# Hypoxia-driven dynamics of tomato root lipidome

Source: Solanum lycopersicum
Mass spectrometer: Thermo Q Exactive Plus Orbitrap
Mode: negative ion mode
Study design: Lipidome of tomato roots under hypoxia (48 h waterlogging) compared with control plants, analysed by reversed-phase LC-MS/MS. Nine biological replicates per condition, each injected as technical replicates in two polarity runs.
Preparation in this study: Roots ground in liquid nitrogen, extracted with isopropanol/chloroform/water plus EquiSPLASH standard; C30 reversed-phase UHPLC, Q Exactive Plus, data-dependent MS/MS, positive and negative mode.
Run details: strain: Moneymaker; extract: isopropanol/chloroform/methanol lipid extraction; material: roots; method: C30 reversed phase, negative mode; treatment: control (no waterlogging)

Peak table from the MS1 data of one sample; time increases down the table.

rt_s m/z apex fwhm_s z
729 890.6314 8.6e4 17 -
730 113.9249 7.1e5 14 -
730 112.9802 1.1e5 36 -
730 115.9150 9.9e4 19 -
730 653.5001 9.6e4 14 1
730 115.9607 8.7e4 16 -
732 102.9305 1.2e5 32 -
732 439.4157 7.5e4 12 -
734 724.4926 5.1e5 10 1
734 224.8799 1.6e5 20 -
734 112.9457 1.4e5 13 -
734 218.8775 1.4e5 19 -
734 160.8916 1.1e5 19 -
734 115.8794 1.0e5 14 -
734 158.9815 8.7e4 24 -
735 114.9327 5.0e5 25 -
735 159.8929 1.2e5 19 -
737 113.9249 8.1e5 13 -
737 189.9204 6.3e5 19 -
737 134.8934 6.0e5 15 -
737 133.9224 5.8e5 15 1
737 101.9323 5.1e5 32 1
737 142.9278 5.0e5 32 -
737 200.8582 4.6e5 13 -
737 222.8778 3.9e5 33 -
737 219.8782 2.4e5 20 -
737 220.8770 2.4e5 33 -
737 647.3891 2.3e5 18 1
737 259.9007 2.1e5 15 -
737 136.8904 2.0e5 15 -
737 221.8783 1.6e5 32 -
737 190.8876 1.5e5 20 -
737 162.8924 1.5e5 20 1
737 173.9253 1.4e5 20 -
737 795.5270 1.4e5 11 -
737 118.9351 1.2e5 33 -
737 114.9885 1.2e5 19 -
737 693.3947 1.1e5 14 1
737 101.9227 1.0e5 20 -
737 187.8880 9.9e4 30 -
